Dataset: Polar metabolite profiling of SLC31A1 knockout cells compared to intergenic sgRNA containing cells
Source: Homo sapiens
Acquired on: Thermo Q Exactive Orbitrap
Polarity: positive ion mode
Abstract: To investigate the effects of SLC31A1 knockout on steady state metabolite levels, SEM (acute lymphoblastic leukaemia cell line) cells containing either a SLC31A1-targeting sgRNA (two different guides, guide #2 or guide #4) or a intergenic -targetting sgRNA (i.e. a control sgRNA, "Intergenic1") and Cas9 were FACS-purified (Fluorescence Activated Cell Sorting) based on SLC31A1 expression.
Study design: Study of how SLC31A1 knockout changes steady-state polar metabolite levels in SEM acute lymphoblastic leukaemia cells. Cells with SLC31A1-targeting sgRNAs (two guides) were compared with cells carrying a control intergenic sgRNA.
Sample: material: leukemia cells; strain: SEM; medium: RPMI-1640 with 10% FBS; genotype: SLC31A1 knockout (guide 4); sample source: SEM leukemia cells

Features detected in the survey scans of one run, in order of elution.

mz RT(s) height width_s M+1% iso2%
309.108 419 3.3e5 21 - -
288.118 419 3.2e5 8 - -
368.118 419 2.7e5 23 - -
209.044 419 2.5e5 15 - -
368.097 419 2.5e5 8 - -
289.091 419 2.4e5 36 - -
299.075 419 2.3e5 10 - -
244.118 419 2.3e5 13 - -
80.049 419 2.3e5 7 - -
369.128 419 2.3e5 12 - -
249.116 419 2.2e5 13 - -
73.065 419 2.2e5 25 - -
109.040 420 2.4e6 8 - -
367.005 420 2.2e6 9 12 -
242.066 420 1.8e6 13 - -
166.050 420 1.7e6 10 - -
129.102 420 1.6e6 13 - -
128.071 420 1.6e6 13 - -
290.087 420 1.4e6 14 - -
275.076 420 1.0e6 10 - -
298.092 420 9.2e5 20 - -
334.113 420 7.8e5 28 - -
314.087 420 7.6e5 25 - -
135.055 420 7.4e5 8 - -
278.087 420 7.1e5 10 - -
344.097 420 7.0e5 13 - -
157.054 420 6.8e5 6 - -
254.066 420 6.6e5 21 - -
139.044 420 6.5e5 6 - -
182.045 420 5.6e5 15 - -
110.060 420 5.6e5 11 - -
348.994 420 5.4e5 10 - -
394.134 420 5.3e5 28 - -
289.055 420 5.2e5 13 - -
295.092 420 4.8e5 26 - -
330.118 420 4.7e5 32 - -
265.082 420 4.4e5 26 - -
257.065 420 4.2e5 11 - -
310.093 420 4.1e5 9 - -
242.102 420 3.9e5 14 - -
239.066 420 3.8e5 18 - -
290.123 420 3.7e5 40 - -
312.107 420 3.7e5 22 - -
252.087 420 3.6e5 13 - -
258.061 420 3.6e5 20 - -
342.081 420 3.5e5 23 - -
285.059 420 3.4e5 8 - -
199.060 420 3.4e5 8 - -
240.050 420 3.3e5 23 - -
139.039 420 3.3e5 30 - -
327.069 420 3.2e5 9 - -
370.112 420 2.8e5 18 - -
434.128 420 2.8e5 9 - -
246.061 420 2.8e5 16 - -
402.102 420 2.7e5 24 - -
235.071 420 2.7e5 40 - -
239.055 420 2.7e5 8 - -
152.071 420 2.7e5 23 - -
410.128 420 2.5e5 18 - -
251.066 420 2.4e5 23 - -
256.081 421 2.3e6 16 13 -
212.055 421 1.5e6 11 - -
166.061 421 1.5e6 8 - -
304.102 421 1.4e6 25 - -
285.108 421 1.3e6 20 - -
200.092 421 1.2e6 11 - -
225.087 421 1.2e6 13 - -
146.081 421 1.1e6 26 - -
153.066 421 1.0e6 17 - -
272.076 421 9.6e5 13 - -
140.071 421 9.1e5 11 - -
289.103 421 9.0e5 23 - -
315.071 421 8.7e5 11 - -
299.087 421 7.6e5 11 - -
223.071 421 7.4e5 16 - -
158.058 421 7.3e5 14 - -
197.044 421 7.0e5 10 - -
268.081 421 6.4e5 21 - -
140.047 421 6.2e5 9 - -
130.086 421 5.2e5 16 - -
354.081 421 5.1e5 12 - -
303.071 421 5.0e5 10 - -
356.097 421 4.6e5 11 - -
346.113 421 4.6e5 26 - -
262.111 421 4.5e5 28 - -
180.077 421 4.3e5 14 - -
317.086 421 4.3e5 17 - -
182.081 421 4.1e5 9 - -
357.129 421 4.0e5 20 - -
340.102 421 3.4e5 20 - -
317.097 421 2.8e5 10 - -
210.040 421 2.8e5 16 - -
272.113 421 2.7e5 22 - -
273.060 421 2.7e5 10 - -
224.092 421 2.7e5 11 - -
269.065 421 2.4e5 6 - -
205.082 421 2.4e5 8 - -
230.085 421 2.2e5 12 - -
241.082 422 1.8e6 13 - -
284.076 422 7.7e5 23 - -
376.123 422 7.4e5 25 - -
336.128 422 6.9e5 22 - -
313.103 422 6.4e5 23 - -
424.145 422 5.5e5 13 - -
312.092 422 5.0e5 16 - -
236.093 422 4.7e5 6 - -
236.076 422 4.5e5 13 - -
331.065 422 4.0e5 14 - -
208.060 422 4.0e5 22 - -
386.107 422 3.7e5 23 - -
120.044 422 3.6e5 7 - -
345.081 422 3.4e5 18 - -
228.050 422 3.2e5 20 - -
348.092 422 3.1e5 10 - -
96.044 422 3.0e5 33 - -
160.097 422 3.0e5 12 - -
266.066 422 3.0e5 28 - -
261.144 422 2.6e5 8 - -
198.040 422 2.6e5 10 - -
422.129 422 2.6e5 14 - -
262.092 424 1.9e6 26 14 -
305.086 424 1.7e6 11 - -
316.102 424 1.0e6 29 - -
156.029 424 9.6e5 21 - -
266.077 424 8.5e5 9 - -
354.102 424 6.9e5 18 - -
251.102 424 5.2e5 18 - -
101.071 424 4.1e5 78 - -
186.124 424 3.4e5 17 - -
178.050 424 3.2e5 22 - -
164.055 424 3.0e5 15 - -
248.094 424 3.0e5 8 - -
146.045 424 3.0e5 22 - -
341.097 424 2.8e5 23 - -
292.114 425 1.6e6 16 - -
195.076 425 9.9e5 24 - -
195.037 425 7.8e5 13 - -
160.060 425 7.5e5 18 - -
208.024 425 5.2e5 9 - -
276.119 425 3.7e5 7 - -
272.124 425 3.0e5 24 - -
144.982 426 2.2e6 87 - -
197.056 426 6.0e5 21 - -
190.082 426 5.6e5 9 - -
260.124 426 3.1e5 37 - -
203.066 426 3.0e5 9 - -
279.118 426 2.8e5 21 - -
322.124 426 2.7e5 9 - -
147.076 426 2.5e5 9 - -
255.050 426 2.4e5 20 - -
124.039 427 9.9e5 26 - -
122.024 427 7.3e5 13 - -
219.050 427 5.9e5 10 - -
384.092 427 2.8e5 13 - -
345.129 427 2.3e5 18 - -
171.040 428 1.1e6 10 - -
114.055 428 1.0e6 24 - -
146.980 428 8.4e5 98 - -
197.092 428 5.9e5 31 - -
296.148 428 5.2e5 7 - -
277.103 428 5.0e5 16 - -
192.106 428 4.9e5 36 - -
290.134 428 4.4e5 8 - -
212.087 428 4.2e5 6 - -
118.050 428 4.1e5 24 - -
282.060 428 3.6e5 24 - -
128.082 428 3.4e5 13 - -
250.082 428 3.2e5 13 - -
281.113 428 3.0e5 15 - -
250.092 429 2.0e6 20 - -
192.050 429 1.9e6 9 - -
206.102 429 8.2e5 36 - -
174.040 429 6.1e5 12 - -
214.032 429 4.8e5 8 - -
136.060 429 4.5e5 23 - -
276.071 429 3.3e5 21 - -
175.071 429 2.7e5 17 - -
400.243 429 2.6e5 45 - -
207.098 429 2.5e5 23 - -
127.039 429 2.5e5 10 - -
123.097 431 7.7e5 10 - -
296.076 431 6.4e5 20 - -
228.098 431 4.6e5 25 - -
212.085 431 3.8e5 38 - -
76.088 431 3.6e5 6 - -
366.102 431 2.3e5 10 - -
222.088 432 6.0e5 14 - -
361.076 432 5.1e5 21 - -
193.061 432 4.6e5 14 - -
306.099 432 3.9e5 10 - -
293.134 432 3.0e5 22 - -
165.127 432 2.6e5 5 - -
288.107 433 1.9e6 26 18 -
252.108 433 1.8e6 17 - -
187.108 433 5.8e5 18 - -
206.066 433 5.5e5 14 - -
223.095 433 4.6e5 15 - -
176.055 433 4.2e5 14 - -
229.118 433 3.3e5 26 - -
212.103 433 3.1e5 16 - -
